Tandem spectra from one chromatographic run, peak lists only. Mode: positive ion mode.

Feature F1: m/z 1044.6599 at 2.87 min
strong (>30%): 1044.660
weak (<5%): 587.506

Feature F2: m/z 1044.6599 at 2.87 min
strong (>30%): 1044.660
weak (<5%): 1045.025

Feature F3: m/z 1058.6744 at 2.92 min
strong (>30%): 1058.677
weak (<5%): 1058.869 1059.016

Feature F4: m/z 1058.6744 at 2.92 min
strong (>30%): 1058.676
weak (<5%): 1058.883

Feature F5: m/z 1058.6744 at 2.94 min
strong (>30%): 1058.674

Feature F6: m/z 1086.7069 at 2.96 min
strong (>30%): 1086.709
weak (<5%): 475.252

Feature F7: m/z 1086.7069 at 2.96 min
strong (>30%): 1086.710
weak (<5%): 463.252 481.250 593.319 594.351 690.391 708.425 842.520

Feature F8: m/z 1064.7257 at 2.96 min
strong (>30%): 1064.726
weak (<5%): 170.122 201.128 346.195 380.270 414.251 511.377 573.485 611.551 685.454 686.444 724.516 785.969 796.478 802.541 836.615 838.556 933.622 951.643 969.184 1046.728 1047.032

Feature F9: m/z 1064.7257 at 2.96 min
strong (>30%): 1064.724
medium (5-30%): 86.099 685.449 686.456
weak (<5%): 197.127 213.160 245.183 328.189 360.206 441.252 536.346 537.318 606.458 625.459 706.519 739.496 852.579 853.563 965.646 977.730 1046.717 1047.732

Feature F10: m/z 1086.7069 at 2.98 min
strong (>30%): 1086.706
weak (<5%): 136.017 350.304 699.499 767.973 936.809 1081.847 1081.899 1081.946

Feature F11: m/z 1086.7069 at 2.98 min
strong (>30%): 1086.705
weak (<5%): 391.268 438.200 737.945 860.536 973.662 1061.513 1081.342

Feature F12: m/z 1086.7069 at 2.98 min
strong (>30%): 1086.710
weak (<5%): 391.264 475.259 691.536 707.422 707.449 768.306 944.674 973.647 974.552 974.617 1014.733 1058.724 1080.937 1081.012 1082.491 1083.184

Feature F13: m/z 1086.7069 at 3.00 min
strong (>30%): 1086.707
weak (<5%): 450.189 759.516 842.544 1071.143 1079.545 1080.023 1081.100 1082.217 1082.585 1082.876 1084.185 1084.846

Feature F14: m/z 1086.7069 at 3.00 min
strong (>30%): 1086.704
weak (<5%): 516.575 928.129 961.085 971.328 1016.222 1081.966

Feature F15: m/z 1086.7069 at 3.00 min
strong (>30%): 1086.708
weak (<5%): 221.157 249.247 331.103 392.215 476.201 543.840 576.335 585.260 594.363 595.350 705.281 707.431 842.534 843.576 860.519 973.644 1059.699 1072.151 1079.806 1081.148

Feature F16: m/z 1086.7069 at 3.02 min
strong (>30%): 1086.707

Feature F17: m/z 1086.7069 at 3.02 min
strong (>30%): 1086.706
weak (<5%): 594.339

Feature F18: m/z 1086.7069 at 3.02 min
strong (>30%): 1086.707
weak (<5%): 594.347 707.426 770.557

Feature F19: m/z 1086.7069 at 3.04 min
strong (>30%): 1086.700
medium (5-30%): 538.302
weak (<5%): 463.251 575.473 1017.567 1071.008 1078.830

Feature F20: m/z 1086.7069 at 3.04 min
strong (>30%): 1086.701
medium (5-30%): 59.047
weak (<5%): 278.176 369.871 732.479 737.381 770.534 771.535 842.535 955.625 976.712 989.690 1015.891 1030.103

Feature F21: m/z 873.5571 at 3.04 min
strong (>30%): 873.558
weak (<5%): 85.031 868.883

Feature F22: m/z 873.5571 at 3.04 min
strong (>30%): 873.556
weak (<5%): 61.028 81.072 133.083 405.136 631.327 631.356 645.352 645.401 711.512

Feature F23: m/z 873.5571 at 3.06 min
strong (>30%): 873.556
weak (<5%): 873.466 873.743

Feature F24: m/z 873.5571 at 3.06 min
strong (>30%): 873.558
medium (5-30%): 57.070
weak (<5%): 600.288 645.350 783.943 857.861

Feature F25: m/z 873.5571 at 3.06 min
strong (>30%): 873.554
medium (5-30%): 631.330 645.344
weak (<5%): 85.029 95.083 101.095 125.130 174.129 219.172 265.208 328.090 336.048 406.463 462.949 632.324 633.330 817.512 821.428

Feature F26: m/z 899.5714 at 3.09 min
strong (>30%): 899.576
weak (<5%): 645.339 646.347 657.337

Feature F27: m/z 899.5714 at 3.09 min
strong (>30%): 899.574
weak (<5%): 95.087 127.038 657.340

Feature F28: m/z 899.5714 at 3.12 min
strong (>30%): 899.568
weak (<5%): 645.354 646.343 732.581 894.280 894.387 894.911 896.836

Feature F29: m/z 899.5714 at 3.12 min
strong (>30%): 899.565
medium (5-30%): 93.067
weak (<5%): 57.034 57.042 219.174 645.348 753.310 757.486 788.375 846.604 894.353 897.499

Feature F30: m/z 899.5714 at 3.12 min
strong (>30%): 899.568
medium (5-30%): 85.027 645.331 646.346 657.338
weak (<5%): 99.041 135.116 137.057 299.253 311.264 363.243 405.139 455.313 472.849 495.290 647.013 658.327 810.524 845.508 883.487 894.435 895.346

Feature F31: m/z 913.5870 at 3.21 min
strong (>30%): 913.585
medium (5-30%): 320.756
weak (<5%): 671.352 816.377 899.688

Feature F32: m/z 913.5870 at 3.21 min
strong (>30%): 913.591
medium (5-30%): 645.343 841.400
weak (<5%): 313.732 314.689 461.304 908.275

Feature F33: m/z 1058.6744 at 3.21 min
strong (>30%): 1058.672
weak (<5%): 140.073 348.224 357.130 848.261 923.575 924.563 924.962 929.658 935.244 991.551 1013.535

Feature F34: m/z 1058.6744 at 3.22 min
strong (>30%): 1058.673
medium (5-30%): 184.097 343.014 391.266 481.249
weak (<5%): 243.932 267.997 333.258 345.004 356.070 357.790 434.084 449.125 507.277 685.331 686.349 814.494 832.520 924.552 945.575 946.756 1014.692

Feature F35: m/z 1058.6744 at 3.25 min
strong (>30%): 1058.670
weak (<5%): 300.067 356.082 374.094 431.082 445.132 448.120 521.130 650.040 707.438 923.563 985.223 992.617 1014.536 1052.271 1052.507 1052.619 1052.708 1052.753 1053.617

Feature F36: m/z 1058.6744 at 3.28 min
strong (>30%): 1058.674
weak (<5%): 221.078 355.066 447.113 463.252 464.243 481.257 505.096 505.586 531.855 724.685 815.514 856.110 958.502 989.352 1041.042 1043.302 1054.596

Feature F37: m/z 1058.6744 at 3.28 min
strong (>30%): 1058.672
medium (5-30%): 281.047 342.025 355.072
weak (<5%): 117.091 147.061 154.085 209.031 218.118 222.088 252.967 282.055 356.070 357.070 358.072 372.101 373.095 419.031 430.090 539.273 923.566 946.572

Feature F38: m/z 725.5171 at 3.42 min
strong (>30%): 725.514
medium (5-30%): 73.048
weak (<5%): 281.056 283.048 497.309 548.478 550.988 681.983 721.032 722.315 723.094 723.932

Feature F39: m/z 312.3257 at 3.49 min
strong (>30%): 312.326
medium (5-30%): 140.069

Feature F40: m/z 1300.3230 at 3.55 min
strong (>30%): 1300.321
weak (<5%): 207.136 298.077 302.801 372.099 373.095 375.097 446.109 447.124 456.757 626.755 656.725 735.143 747.349 1093.131 1095.510 1265.318 1292.298 1293.095

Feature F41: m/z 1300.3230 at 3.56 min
strong (>30%): 1300.318
medium (5-30%): 73.048 355.067 786.707
weak (<5%): 59.050 117.088 247.107 282.043 284.039 343.012 357.076 358.056 358.080 371.095 373.102 374.090 447.113 471.273 507.126 536.114 1019.014 1113.829

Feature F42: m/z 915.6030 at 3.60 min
strong (>30%): 915.599
medium (5-30%): 69.069 99.113 244.166
weak (<5%): 217.152 221.108 281.055 295.145 338.977 351.206 365.105 508.936 578.313 645.346 673.364 673.900 712.912 736.988 848.095 886.299 912.176 912.354

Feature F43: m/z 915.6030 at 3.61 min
strong (>30%): 915.600
medium (5-30%): 85.028 645.350
weak (<5%): 57.070 71.083 81.032 85.098 145.054 193.120 203.130 215.160 260.174 263.160 265.960 299.256 317.205 457.207 581.289 584.331 602.287 661.366 827.656

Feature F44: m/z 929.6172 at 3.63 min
strong (>30%): 929.614
weak (<5%): 249.192 309.161 645.361 687.393 727.016 845.901 862.920

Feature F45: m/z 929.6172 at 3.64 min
strong (>30%): 929.615
medium (5-30%): 393.799 773.609
weak (<5%): 155.178 343.306 349.768 353.236 357.071 375.092 407.112 480.300 489.404 520.433 617.539 645.346 679.352 716.388 757.643 875.364 897.738 924.152 925.174

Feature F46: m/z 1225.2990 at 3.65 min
strong (>30%): 1225.292
medium (5-30%): 353.275 373.088 374.097 391.107 445.124 448.095 505.100 1098.613 1109.365 1220.729
weak (<5%): 132.103 355.064 376.260 384.001 388.001 642.556 1040.382 1179.583 1195.621 1202.642 1220.640

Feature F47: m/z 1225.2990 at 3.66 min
strong (>30%): 1225.298
medium (5-30%): 147.062 207.026 281.043 283.053 284.041 341.023 355.065 357.100 371.096 372.093 373.095 374.094 427.117 430.283 432.079 453.322 492.043 559.330 595.426 999.267 1006.940

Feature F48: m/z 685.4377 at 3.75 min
strong (>30%): 685.441
weak (<5%): 685.719

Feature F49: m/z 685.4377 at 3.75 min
strong (>30%): 685.441

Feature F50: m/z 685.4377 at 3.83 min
strong (>30%): 685.437
weak (<5%): 221.818

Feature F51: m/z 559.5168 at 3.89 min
strong (>30%): 559.517
weak (<5%): 128.483

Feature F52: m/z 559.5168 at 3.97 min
strong (>30%): 559.517
weak (<5%): 461.710

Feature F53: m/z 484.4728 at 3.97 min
strong (>30%): 484.479
medium (5-30%): 311.301

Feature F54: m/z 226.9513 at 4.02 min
strong (>30%): 90.975
medium (5-30%): 83.081 93.057 155.986 156.888 157.985 182.887 198.932 199.977 202.139
weak (<5%): 143.112 180.864 212.141

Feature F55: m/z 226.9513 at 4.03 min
strong (>30%): 60.080 63.930 73.025 81.053 92.046 93.056 96.956 97.062 105.069 121.083 133.063 140.980
medium (5-30%): 62.927 64.928 72.937 95.082 144.086 154.003 171.117
weak (<5%): 84.957

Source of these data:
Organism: Antarctic bacteria
Acquired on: Agilent QTOF
Run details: medium: M1; treatment: untreated control
Study: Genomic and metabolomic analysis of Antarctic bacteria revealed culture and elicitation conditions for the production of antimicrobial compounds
